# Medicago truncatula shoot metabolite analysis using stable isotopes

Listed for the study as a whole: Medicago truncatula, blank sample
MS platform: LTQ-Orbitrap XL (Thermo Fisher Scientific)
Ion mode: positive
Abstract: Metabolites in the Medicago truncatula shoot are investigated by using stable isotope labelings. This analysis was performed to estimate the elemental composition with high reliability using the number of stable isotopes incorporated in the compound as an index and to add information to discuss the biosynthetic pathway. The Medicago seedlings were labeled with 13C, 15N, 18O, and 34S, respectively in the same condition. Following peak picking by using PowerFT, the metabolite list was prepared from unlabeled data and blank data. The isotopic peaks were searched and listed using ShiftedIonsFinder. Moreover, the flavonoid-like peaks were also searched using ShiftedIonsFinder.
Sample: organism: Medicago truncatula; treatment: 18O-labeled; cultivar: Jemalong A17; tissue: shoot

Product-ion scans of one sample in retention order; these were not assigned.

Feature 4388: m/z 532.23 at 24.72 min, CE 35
# ++++ (50-100%)
500.16
# + (0-4%)
355.31

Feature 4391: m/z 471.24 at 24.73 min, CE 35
# ++++ (50-100%)
453.24	454.09
# +++ (15-50%)
350.28	406.35	407.99	427.42	439.25
# ++ (4-15%)
223.20	295.07	304.32	309.17	332.28	349.25	367.32	385.26	415.27	425.15	433.06	435.33	436.29	451.28	462.67

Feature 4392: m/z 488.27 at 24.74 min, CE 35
# ++++ (50-100%)
295.06	339.96	340.95	401.14	471.52
# +++ (15-50%)
163.03	176.34	177.05	178.01	190.90	192.04	207.95	209.06	259.06	260.03	293.88	295.99	310.98	321.76	323.02	400.29	445.24

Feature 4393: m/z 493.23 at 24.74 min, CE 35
# ++++ (50-100%)
362.16	435.31
# +++ (15-50%)
333.22	361.40	405.25
# ++ (4-15%)
213.10	229.12	260.17
# + (0-4%)
228.11	231.12	259.38	318.04	344.02	449.44	476.49

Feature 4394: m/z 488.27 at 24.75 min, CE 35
# ++++ (50-100%)
341.97	402.25
# +++ (15-50%)
177.00	193.14	210.07	259.03	294.97	295.93	297.04	312.94	323.74	358.78	417.06	446.34	472.19	473.15
# ++ (4-15%)
178.29	179.05	208.12	315.03	330.15	340.94

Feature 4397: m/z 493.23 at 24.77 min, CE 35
# ++++ (50-100%)
362.09	435.32
# +++ (15-50%)
333.18	361.34	405.27
# ++ (4-15%)
213.14	229.09	260.25	449.35
# + (0-4%)
171.11	228.17	231.12	259.38	343.91	475.06

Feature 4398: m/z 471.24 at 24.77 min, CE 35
# ++++ (50-100%)
427.27	453.28	454.37
# +++ (15-50%)
350.26	406.06	406.88	439.11	451.19	461.99
# ++ (4-15%)
245.07	291.14	295.11	304.17	309.39	330.91	349.08	367.25	425.07	432.68	447.10	452.54	455.55

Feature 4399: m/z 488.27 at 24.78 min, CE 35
# ++++ (50-100%)
176.90	294.97	340.03	445.37
# +++ (15-50%)
156.04	177.95	190.93	208.08	259.24	260.21	293.24	294.05	296.10	310.95	322.13	341.08	400.00	401.20	415.89	469.22	470.64	471.35

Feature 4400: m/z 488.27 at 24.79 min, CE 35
# ++++ (50-100%)
176.80	341.42	342.22	402.24	472.11	473.07
# +++ (15-50%)
178.85	210.07	225.14	259.14	295.14	296.07	297.14	323.90	340.16	401.17	444.35	445.25	446.29	458.15	470.50	481.17

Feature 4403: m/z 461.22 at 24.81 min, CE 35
# ++++ (50-100%)
213.20
# ++ (4-15%)
153.11	167.27	193.12	211.15
# + (0-4%)
151.23	425.19	443.18

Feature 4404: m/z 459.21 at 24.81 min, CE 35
# ++++ (50-100%)
211.12
# ++ (4-15%)
151.08	165.15
# + (0-4%)
149.12	167.11	191.16	193.23	209.26	423.13	441.15

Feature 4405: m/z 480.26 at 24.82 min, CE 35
# ++++ (50-100%)
175.22
# +++ (15-50%)
304.26	436.30	437.37	443.09
# ++ (4-15%)
195.04	212.07	213.16	302.23	303.34	321.04	389.96	394.24	395.44	435.24	447.66	448.42	460.38	462.34	464.91	470.06	471.43

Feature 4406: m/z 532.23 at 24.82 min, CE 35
# ++++ (50-100%)
500.12
# + (0-4%)
355.28	504.41

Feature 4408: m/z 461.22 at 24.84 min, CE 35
# ++++ (50-100%)
213.20
# +++ (15-50%)
211.15
# ++ (4-15%)
153.16	167.17	193.27	212.18	441.15
# + (0-4%)
149.18	151.15	165.09	214.25

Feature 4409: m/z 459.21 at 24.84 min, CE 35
# ++++ (50-100%)
211.18
# ++ (4-15%)
165.11
# + (0-4%)
149.12	151.21	167.15	191.28	193.28	423.18	441.20

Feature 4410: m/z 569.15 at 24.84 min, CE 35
# ++++ (50-100%)
321.19
# ++ (4-15%)
319.20

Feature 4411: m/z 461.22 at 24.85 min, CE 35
# ++++ (50-100%)
213.24	214.22
# ++ (4-15%)
153.21	167.16	168.20	193.16	194.20	211.22	212.37	442.21
# + (0-4%)
149.23	151.16	152.28	154.20	426.17	444.21

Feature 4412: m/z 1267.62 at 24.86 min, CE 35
# ++++ (50-100%)
1090.65
# +++ (15-50%)
568.24	783.23	1195.77	1217.00	1220.53	1235.86	1247.48	1249.69
# ++ (4-15%)
442.01	515.44	732.95	950.60	1059.82	1223.56

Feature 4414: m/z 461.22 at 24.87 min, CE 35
# ++++ (50-100%)
211.17	213.23
# +++ (15-50%)
212.30	441.13
# ++ (4-15%)
151.12	153.19	167.22	192.68	193.33	423.08	440.51
# + (0-4%)
165.22	191.21	195.20	425.19	442.10	443.07

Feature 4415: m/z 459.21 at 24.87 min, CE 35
# ++++ (50-100%)
211.16
# ++ (4-15%)
165.15	440.98
# + (0-4%)
149.08	151.14	167.26	191.13	193.07	209.16	423.18	439.20

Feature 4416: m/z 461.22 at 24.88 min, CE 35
# ++++ (50-100%)
213.26	214.28
# +++ (15-50%)
442.11
# ++ (4-15%)
153.10	167.11	168.08	193.11	194.13	211.23	212.37	444.26
# + (0-4%)
150.42	151.23	152.18	154.11	424.14	426.22

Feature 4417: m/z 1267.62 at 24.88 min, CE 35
# ++++ (50-100%)
689.27	716.59	814.53	825.80	857.51	1019.12	1091.15	1104.34	1206.16	1229.19	1248.24
# +++ (15-50%)
850.34	928.79	998.72	1106.55	1134.92	1149.78	1180.54	1235.70
# ++ (4-15%)
821.36

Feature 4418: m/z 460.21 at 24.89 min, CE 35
# ++++ (50-100%)
211.11	212.14
# ++ (4-15%)
149.03	165.23	166.21	191.12	424.27	440.04	441.64	442.30
# + (0-4%)
150.02	151.06	152.14	168.15	192.27	194.26	209.19	415.34	421.96

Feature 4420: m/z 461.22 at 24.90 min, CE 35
# ++++ (50-100%)
213.26	441.13
# +++ (15-50%)
193.17	211.14	212.31	423.06	440.46
# ++ (4-15%)
133.10	167.13	191.17	192.43	425.07	442.05	443.00
# + (0-4%)
149.17	151.15	153.19	165.27	405.17	422.32	424.10	439.27

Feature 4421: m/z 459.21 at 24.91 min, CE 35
# ++++ (50-100%)
211.18
# ++ (4-15%)
151.19	165.21	423.26	439.19	441.02
# + (0-4%)
149.24	167.19	191.14	193.24	209.31

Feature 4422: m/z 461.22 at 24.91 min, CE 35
# ++++ (50-100%)
213.19
# +++ (15-50%)
214.17	442.12
# ++ (4-15%)
153.17	167.12	168.28	193.20	211.16	212.49	417.28	423.96	441.24	443.32	444.26
# + (0-4%)
151.11	154.14	194.20	283.22	418.06	426.02

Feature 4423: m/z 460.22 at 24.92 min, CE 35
# ++++ (50-100%)
211.25	212.31
# +++ (15-50%)
398.43	439.92	442.21	443.21
# ++ (4-15%)
150.25	153.14	154.26	165.27	166.83	192.08	193.32	210.20	320.16	334.28	425.15	433.56	440.55
# + (0-4%)
177.36	420.28	424.20

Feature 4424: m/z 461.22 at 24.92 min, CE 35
# ++++ (50-100%)
213.19	443.08
# +++ (15-50%)
193.15
# ++ (4-15%)
167.19	195.24	214.21	215.32	425.13	445.09
# + (0-4%)
133.07	151.13	153.14	191.29	194.19	211.31	407.33	413.44	415.44	419.18	423.05	424.44	427.22

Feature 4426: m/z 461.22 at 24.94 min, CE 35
# ++++ (50-100%)
441.08
# +++ (15-50%)
193.12	213.26	423.11	440.29
# ++ (4-15%)
133.16	191.19	192.19	211.13	212.33	422.23	425.21	439.20	442.09	443.01
# + (0-4%)
167.14	173.24	405.08	424.33

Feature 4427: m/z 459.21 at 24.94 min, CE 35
# ++++ (50-100%)
211.21
# +++ (15-50%)
439.06	440.93
# ++ (4-15%)
165.13	191.16	283.38	415.34	421.09	423.27
# + (0-4%)
137.32	149.04	193.24	291.09	297.28	301.26	310.33	382.45	439.91

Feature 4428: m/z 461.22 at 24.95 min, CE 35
# ++++ (50-100%)
213.21	214.19	442.06
# +++ (15-50%)
193.21	194.19	424.17	441.07	444.21
# ++ (4-15%)
153.12	167.13	168.24	211.20	212.49	400.29	413.39	417.45	418.25	423.50	426.27	430.21	443.25
# + (0-4%)
409.02

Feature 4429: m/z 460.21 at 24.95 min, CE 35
# ++++ (50-100%)
176.92	211.18	212.24	440.01	442.41
# +++ (15-50%)
142.76	149.29	195.27	304.42	338.30	347.27	386.00	393.33	398.64	399.35	406.19	412.37	413.42	414.48	424.18	428.51	443.26

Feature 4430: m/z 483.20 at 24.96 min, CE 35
# ++++ (50-100%)
439.36
# +++ (15-50%)
438.60
# ++ (4-15%)
291.16	305.18	397.34
# + (0-4%)
271.04	421.35	437.46

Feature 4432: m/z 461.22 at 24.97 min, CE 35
# ++++ (50-100%)
441.10
# +++ (15-50%)
193.13	213.23	423.10	440.27
# ++ (4-15%)
133.16	191.18	192.33	211.14	212.30	422.19	424.29	425.23	442.07	443.06
# + (0-4%)
405.20	439.12

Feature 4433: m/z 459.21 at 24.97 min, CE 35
# ++++ (50-100%)
211.30	439.05
# +++ (15-50%)
191.26	423.18	441.02
# ++ (4-15%)
164.80	193.19	209.32	329.11	373.02	379.33	399.19	403.27	408.94	415.28	421.09	438.08	440.38	450.26
# + (0-4%)
167.29	397.19	437.30

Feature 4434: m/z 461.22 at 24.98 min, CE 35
# ++++ (50-100%)
441.92
# +++ (15-50%)
194.24	213.10	214.18	424.10
# ++ (4-15%)
133.05	193.12	417.39	426.04	443.20	444.01
# + (0-4%)
167.29	168.20	177.19	211.00	411.35

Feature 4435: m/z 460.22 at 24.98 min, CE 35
# ++++ (50-100%)
440.10	441.95
# +++ (15-50%)
211.15	212.26	422.12	424.19	439.42
# ++ (4-15%)
148.99	191.09	192.07	195.12	391.63	416.48	428.28
# + (0-4%)
134.26	193.17	194.11	297.34	378.44	398.43	415.25	424.87

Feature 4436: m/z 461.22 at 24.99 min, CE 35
# ++++ (50-100%)
443.12
# +++ (15-50%)
193.21	213.14	425.08
# ++ (4-15%)
133.07	191.26	194.20	214.17	215.22	393.37	413.25	442.42	444.41	445.13
# + (0-4%)
192.52	195.23	201.30	212.53	419.40	423.31	426.65	427.29

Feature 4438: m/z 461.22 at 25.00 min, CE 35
# ++++ (50-100%)
441.11
# +++ (15-50%)
193.16	213.12	423.09	440.31
# ++ (4-15%)
133.14	191.16	192.41	211.14	212.25	425.22	439.55	442.14	443.11
# + (0-4%)
398.99	405.11	422.14	424.14

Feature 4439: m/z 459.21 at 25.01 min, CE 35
# ++++ (50-100%)
211.10	415.38	439.14	440.94
# +++ (15-50%)
191.02	295.25	391.22	421.12	441.70
# ++ (4-15%)
133.12	167.15	193.19	197.40	227.29	247.31	253.21	283.15	285.23	297.34	303.38	411.36	423.24

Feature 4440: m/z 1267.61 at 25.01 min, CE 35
# ++++ (50-100%)
781.41	1223.34	1236.97	1249.24
# +++ (15-50%)
399.40	669.25	777.30	820.83	958.49	1010.22	1055.92	1076.58	1080.08	1091.57	1105.32	1156.17	1222.28
# ++ (4-15%)
783.72	1207.56

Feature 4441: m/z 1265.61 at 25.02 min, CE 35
# ++++ (50-100%)
948.66	1060.01	1088.37
# +++ (15-50%)
799.80	1037.26	1179.42	1188.32	1193.26
# ++ (4-15%)
1089.63	1119.58	1233.24

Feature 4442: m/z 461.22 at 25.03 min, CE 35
# ++++ (50-100%)
442.07
# +++ (15-50%)
194.15	213.25	214.23	424.09	441.37	443.88
# ++ (4-15%)
133.07	134.20	167.26	168.19	193.13	212.56	394.37	425.83	426.45
# + (0-4%)
191.13	235.03	398.30	400.33	430.18	446.39

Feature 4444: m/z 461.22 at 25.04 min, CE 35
# ++++ (50-100%)
193.16	213.18	441.09
# +++ (15-50%)
133.14	211.13	423.10	440.27
# ++ (4-15%)
173.20	191.10	192.16	212.30	422.28	425.15	439.19	442.16	443.11
# + (0-4%)
139.13	149.20	167.15	399.21	424.07

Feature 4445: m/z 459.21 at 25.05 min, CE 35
# ++++ (50-100%)
211.11	438.99	440.98
# +++ (15-50%)
191.27
# ++ (4-15%)
133.09	165.16	193.07	283.31	295.27	296.31	297.35	415.31	421.14	423.29
# + (0-4%)
151.11	163.20	209.24	397.19	405.10	411.48	422.66

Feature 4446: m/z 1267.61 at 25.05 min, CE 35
# ++++ (50-100%)
487.54	871.94	918.61	1105.50	1248.60
# +++ (15-50%)
445.24	775.73	781.71	782.96	943.50	972.38	1223.66
# ++ (4-15%)
816.45	960.91	1001.30

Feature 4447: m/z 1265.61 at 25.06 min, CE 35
# ++++ (50-100%)
781.47	799.58	1035.40	1184.15
# +++ (15-50%)
875.40	911.50	970.69	1123.47	1156.61	1247.68
# ++ (4-15%)
616.98	1062.55	1103.65

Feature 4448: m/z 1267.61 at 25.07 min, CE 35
# ++++ (50-100%)
446.31	928.57	933.52	1224.61	1230.78	1236.34	1250.31
# +++ (15-50%)
619.41	644.47	699.82	840.41	888.45	930.70	960.59	1005.14	1029.63	1218.04
# ++ (4-15%)
893.24

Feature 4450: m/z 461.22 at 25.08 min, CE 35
# ++++ (50-100%)
213.20
# +++ (15-50%)
133.16	193.15	211.16	212.30	440.32	441.13
# ++ (4-15%)
139.16	167.18	173.21	191.16	192.19	423.04	425.19	442.23	443.18
# + (0-4%)
134.18	149.23	151.13	194.17	295.24	399.27

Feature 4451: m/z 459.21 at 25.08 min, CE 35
# ++++ (50-100%)
211.26
# +++ (15-50%)
191.18	295.32	296.27	439.17	440.98
# ++ (4-15%)
133.17	151.10	165.22	193.19	210.63	297.34	415.34	423.23
# + (0-4%)
149.16	167.23	173.06	209.10	283.33	294.49	397.45	421.13

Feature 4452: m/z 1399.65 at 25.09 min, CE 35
# ++++ (50-100%)
989.31	1379.32

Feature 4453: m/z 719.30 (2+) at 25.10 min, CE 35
# ++++ (50-100%)
453.32
# +++ (15-50%)
312.27	454.38	463.30	893.48
# ++ (4-15%)
387.16	387.89	423.12	464.33	523.13	556.25	557.14	685.23	686.37	687.31	693.38	694.21	892.81	894.54	895.47	989.42	1025.50

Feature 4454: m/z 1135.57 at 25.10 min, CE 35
# ++++ (50-100%)
1091.34
# +++ (15-50%)
347.12	568.96	736.29	749.35	899.25	923.14	925.19	978.54	1005.47
# ++ (4-15%)
323.08	423.17	458.69	488.26	517.25	655.38	843.22	889.56	922.12	963.18	1047.54	1122.78

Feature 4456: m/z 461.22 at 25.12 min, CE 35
# ++++ (50-100%)
213.19
# +++ (15-50%)
133.04	193.13	211.10	212.36	441.14
# ++ (4-15%)
153.18	167.19	173.17	191.13	192.28	295.33	422.99	440.34	442.23	443.18
# + (0-4%)
139.09	149.20	151.09	399.34	424.32	425.25

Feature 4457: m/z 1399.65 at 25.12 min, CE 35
# ++++ (50-100%)
856.81	947.39
# +++ (15-50%)
887.46	909.37

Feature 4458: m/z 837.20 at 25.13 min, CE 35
# ++++ (50-100%)
273.16
# +++ (15-50%)
389.15	449.13
# ++ (4-15%)
271.18	274.16	296.12	370.98	387.26	388.25
# + (0-4%)
275.15	294.24	305.22	450.13	625.21

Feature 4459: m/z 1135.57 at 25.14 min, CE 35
# ++++ (50-100%)
897.81	1082.33	1088.51	1117.67
# +++ (15-50%)
564.05	567.31	583.61	587.14	737.92	827.49	837.01	892.20	895.23	959.33	973.40	979.22	981.40	1049.11	1052.91	1091.45
# ++ (4-15%)
689.34	923.79

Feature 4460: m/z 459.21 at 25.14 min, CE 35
# ++++ (50-100%)
211.07
# +++ (15-50%)
191.07	295.22	439.02	441.10
# ++ (4-15%)
133.14	151.08	193.21	296.30	297.21	415.40	421.22	423.12
# + (0-4%)
137.12	147.09	149.12	163.21	165.16	173.21	209.17	397.26

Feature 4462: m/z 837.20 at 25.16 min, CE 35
# ++++ (50-100%)
273.19
# +++ (15-50%)
387.09	389.16	449.17
# ++ (4-15%)
271.21	274.27	294.19	296.20	305.21	371.18	388.15	390.11	447.17	450.27
# + (0-4%)
272.21	275.19	303.18	369.02	451.29	625.30

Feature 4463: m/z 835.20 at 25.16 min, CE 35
# ++++ (50-100%)
273.13	387.11
# +++ (15-50%)
271.12	389.29	449.10
# ++ (4-15%)
294.19	296.30	369.02	388.69	447.14
# + (0-4%)
305.17	371.09	385.07	625.09
